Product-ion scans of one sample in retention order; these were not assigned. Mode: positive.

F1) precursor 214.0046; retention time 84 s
Ion m/z,Relative intensity
193.946,1.000
162.993,0.630
190.988,0.525
165.952,0.355
175.936,0.236
134.998,0.115
147.941,0.082
183.962,0.074
153.008,0.058
172.977,0.057
144.984,0.050

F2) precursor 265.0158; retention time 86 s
Ion m/z,Relative intensity
218.983,1.000
190.988,0.744
162.993,0.185
134.998,0.085
153.009,0.056
200.973,0.042

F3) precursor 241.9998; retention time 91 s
Ion m/z,Relative intensity
190.989,1.000
218.984,0.920
162.994,0.302
153.010,0.122
134.999,0.115

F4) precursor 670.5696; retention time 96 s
Ion m/z,Relative intensity
212.842,1.000
214.839,0.172
386.720,0.051
464.392,0.045
94.038,0.041

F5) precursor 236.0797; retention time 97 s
Ion m/z,Relative intensity
162.043,1.000
149.011,0.298
177.066,0.199

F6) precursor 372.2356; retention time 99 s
Ion m/z,Relative intensity
154.133,1.000
198.123,0.733
95.060,0.380
175.118,0.063

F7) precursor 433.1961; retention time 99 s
Ion m/z,Relative intensity
236.079,1.000
149.011,0.515
177.066,0.208
162.042,0.094
192.089,0.092
181.961,0.046

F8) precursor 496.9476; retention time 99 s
Ion m/z,Relative intensity
344.998,1.000
329.024,0.230
208.972,0.150
192.998,0.079
326.986,0.070

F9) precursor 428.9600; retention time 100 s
Ion m/z,Relative intensity
344.998,1.000
208.972,0.698
192.998,0.455
326.987,0.098
191.946,0.051

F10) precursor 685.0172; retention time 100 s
Ion m/z,Relative intensity
208.972,1.000
344.998,0.378
192.998,0.216
210.971,0.110
346.997,0.084

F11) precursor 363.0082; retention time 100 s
Ion m/z,Relative intensity
192.999,1.000
208.973,0.559
191.946,0.103
210.970,0.079
190.962,0.040

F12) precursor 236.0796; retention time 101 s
Ion m/z,Relative intensity
162.043,1.000
149.011,0.298
177.066,0.186

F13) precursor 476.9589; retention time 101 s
Ion m/z,Relative intensity
222.988,1.000
208.972,0.757
191.945,0.053

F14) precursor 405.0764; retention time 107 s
Ion m/z,Relative intensity
222.019,1.000
162.946,0.087
184.063,0.052

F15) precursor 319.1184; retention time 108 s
Ion m/z,Relative intensity
184.064,1.000
104.107,0.369
136.061,0.198

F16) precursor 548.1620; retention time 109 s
Ion m/z,Relative intensity
206.045,1.000
146.972,0.104
359.444,0.062
403.291,0.059
192.235,0.058
354.329,0.057
426.090,0.053
509.703,0.051

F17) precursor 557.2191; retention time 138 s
Ion m/z,Relative intensity
133.060,1.000
87.055,0.169
173.521,0.102
173.500,0.080
239.373,0.055
87.241,0.054
207.645,0.052
117.510,0.049
157.512,0.048

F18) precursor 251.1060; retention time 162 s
Ion m/z,Relative intensity
136.061,1.000
191.093,0.083
133.064,0.072
206.081,0.066

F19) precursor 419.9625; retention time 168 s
Ion m/z,Relative intensity
238.084,1.000
240.059,0.114
239.056,0.074

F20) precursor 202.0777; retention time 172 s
Ion m/z,Relative intensity
157.076,1.000
130.065,0.880
185.071,0.054

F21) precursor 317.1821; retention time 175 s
Ion m/z,Relative intensity
86.096,1.000
185.165,0.113
112.929,0.055
177.811,0.051

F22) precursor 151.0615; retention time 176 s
Ion m/z,Relative intensity
107.049,1.000

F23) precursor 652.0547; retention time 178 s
Ion m/z,Relative intensity
492.140,1.000
362.077,0.499
474.129,0.300
403.093,0.192
202.107,0.180
456.119,0.177
344.068,0.110
419.076,0.094
247.050,0.090
260.008,0.070
385.084,0.060
225.092,0.060
354.053,0.057

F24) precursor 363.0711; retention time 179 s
Ion m/z,Relative intensity
260.098,1.000
242.087,0.359
220.103,0.229
202.092,0.169
184.095,0.089
224.075,0.068
124.911,0.056

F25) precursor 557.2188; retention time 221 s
Ion m/z,Relative intensity
133.060,1.000
87.055,0.164
133.852,0.060
94.977,0.053

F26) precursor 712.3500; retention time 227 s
Ion m/z,Relative intensity
185.164,1.000
213.159,0.385
86.096,0.158
189.123,0.095
625.034,0.065
175.107,0.061

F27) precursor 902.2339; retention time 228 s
Ion m/z,Relative intensity
298.013,1.000
346.034,0.590
244.003,0.415
287.993,0.239
270.018,0.212
347.043,0.149
215.971,0.125
258.019,0.124
262.013,0.124
220.002,0.117
185.960,0.095
275.993,0.094
221.998,0.073
328.023,0.069
348.012,0.065
256.002,0.059
183.982,0.045
288.025,0.044
425.083,0.042
431.961,0.041
133.134,0.040

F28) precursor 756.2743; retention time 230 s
Ion m/z,Relative intensity
211.096,1.000
181.086,0.411
167.070,0.269
149.059,0.063

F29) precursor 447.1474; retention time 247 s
Ion m/z,Relative intensity
447.147,1.000
315.105,0.127
423.046,0.069
86.096,0.067
87.956,0.067
115.984,0.063
141.955,0.059
152.854,0.058

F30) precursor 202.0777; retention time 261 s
Ion m/z,Relative intensity
86.096,1.000
132.101,0.208
173.513,0.085

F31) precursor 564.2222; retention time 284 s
Ion m/z,Relative intensity
198.022,1.000
270.079,0.621
252.068,0.161
160.006,0.092
402.168,0.076
545.896,0.057
168.923,0.049
376.079,0.049

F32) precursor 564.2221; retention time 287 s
Ion m/z,Relative intensity
198.021,1.000
270.079,0.529
252.068,0.139
384.157,0.058
402.167,0.054
160.006,0.047
115.086,0.047

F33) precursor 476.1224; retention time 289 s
Ion m/z,Relative intensity
209.026,1.000
192.995,0.101
149.005,0.071
409.194,0.043

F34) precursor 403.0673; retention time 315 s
Ion m/z,Relative intensity
241.014,1.000
241.040,0.069
241.096,0.059
195.008,0.050
133.131,0.042

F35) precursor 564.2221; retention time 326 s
Ion m/z,Relative intensity
198.022,1.000
270.079,0.487
252.069,0.116
133.097,0.064
402.169,0.055
384.159,0.050
160.006,0.046
115.086,0.042

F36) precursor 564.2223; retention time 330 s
Ion m/z,Relative intensity
198.021,1.000
270.079,0.591
252.068,0.147
133.097,0.074
402.168,0.066
116.070,0.044
384.156,0.042
212.975,0.041

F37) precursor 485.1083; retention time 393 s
Ion m/z,Relative intensity
323.055,1.000
173.501,0.242
173.520,0.136
178.526,0.068
124.142,0.063
250.665,0.062
199.454,0.058
257.183,0.058
191.576,0.056
80.819,0.052

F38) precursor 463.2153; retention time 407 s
Ion m/z,Relative intensity
463.217,1.000
317.156,0.067
401.384,0.052
92.921,0.041

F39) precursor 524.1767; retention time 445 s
Ion m/z,Relative intensity
300.109,1.000
216.088,0.680
181.049,0.157
240.088,0.148
393.150,0.089
361.125,0.084
182.053,0.066
343.114,0.064
230.104,0.062
258.099,0.055
268.082,0.053
246.099,0.051
333.130,0.045

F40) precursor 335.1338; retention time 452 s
Ion m/z,Relative intensity
120.080,1.000
86.096,0.259

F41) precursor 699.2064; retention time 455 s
Ion m/z,Relative intensity
121.028,1.000
269.081,0.281
287.091,0.123
431.134,0.072

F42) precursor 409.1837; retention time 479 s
Ion m/z,Relative intensity
409.183,1.000
203.052,0.048
82.984,0.044
83.027,0.038

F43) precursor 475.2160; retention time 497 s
Ion m/z,Relative intensity
475.214,1.000
329.157,0.259
207.138,0.114
189.127,0.094
162.110,0.065
258.960,0.058

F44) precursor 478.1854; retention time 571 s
Ion m/z,Relative intensity
151.039,1.000
317.067,0.471
193.159,0.079
175.148,0.072

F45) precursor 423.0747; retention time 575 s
Ion m/z,Relative intensity
153.018,1.000
148.516,0.114
173.516,0.102
173.502,0.102
179.031,0.056
83.049,0.050
200.703,0.048

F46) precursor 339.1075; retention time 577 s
Ion m/z,Relative intensity
137.059,1.000
251.106,0.391
175.075,0.351
187.075,0.247
291.101,0.236
219.080,0.229
279.102,0.172
231.080,0.163
263.106,0.134
161.059,0.129
248.083,0.125
265.086,0.125
247.075,0.118
276.078,0.114
296.104,0.113
203.085,0.104
259.074,0.098
191.085,0.093
199.075,0.084
264.078,0.083
249.092,0.076
281.080,0.075
277.086,0.071
159.080,0.071
189.091,0.070
295.096,0.067
237.091,0.063
133.065,0.062

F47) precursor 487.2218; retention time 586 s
Ion m/z,Relative intensity
212.110,1.000
156.047,0.646
266.121,0.344
238.126,0.154
133.028,0.133
180.138,0.098
325.162,0.089
179.130,0.083
325.108,0.081
215.140,0.077
233.060,0.074
86.096,0.073
231.043,0.072
177.033,0.053
265.085,0.051
307.098,0.049
293.083,0.043
165.054,0.042
201.054,0.041
105.099,0.040

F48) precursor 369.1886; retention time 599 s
Ion m/z,Relative intensity
175.039,1.000
207.065,0.715
245.044,0.546
147.044,0.314
151.039,0.219
308.068,0.217
369.189,0.177
119.049,0.149
291.065,0.130
336.063,0.116
351.084,0.113
323.093,0.104
283.062,0.083
248.129,0.082
263.070,0.068
138.998,0.064
151.050,0.060
205.012,0.058
277.086,0.056
184.207,0.049

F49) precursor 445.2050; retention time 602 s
Ion m/z,Relative intensity
445.204,1.000
283.097,0.122
369.063,0.062
121.028,0.061
261.795,0.056

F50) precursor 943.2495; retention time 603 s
Ion m/z,Relative intensity
153.018,1.000
601.138,0.272
341.104,0.246
219.030,0.237
191.034,0.196
261.040,0.115
195.029,0.100
179.034,0.087
517.115,0.083
493.115,0.078
177.018,0.078
279.051,0.068
297.062,0.065
249.040,0.050
367.082,0.047
449.129,0.046
625.138,0.042

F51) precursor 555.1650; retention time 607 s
Ion m/z,Relative intensity
299.091,1.000
555.162,0.757
295.096,0.641
268.073,0.323
388.094,0.252
269.081,0.250
523.139,0.168
387.085,0.146
419.112,0.109
267.064,0.105
389.102,0.079
121.028,0.076
285.076,0.063
415.120,0.059
402.111,0.047
433.797,0.046
359.880,0.041
89.026,0.040

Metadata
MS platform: Orbitrap Fusion
Run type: pooled QC
Method: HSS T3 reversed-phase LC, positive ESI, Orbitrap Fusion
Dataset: Sorghum Root Metabolomics
Repository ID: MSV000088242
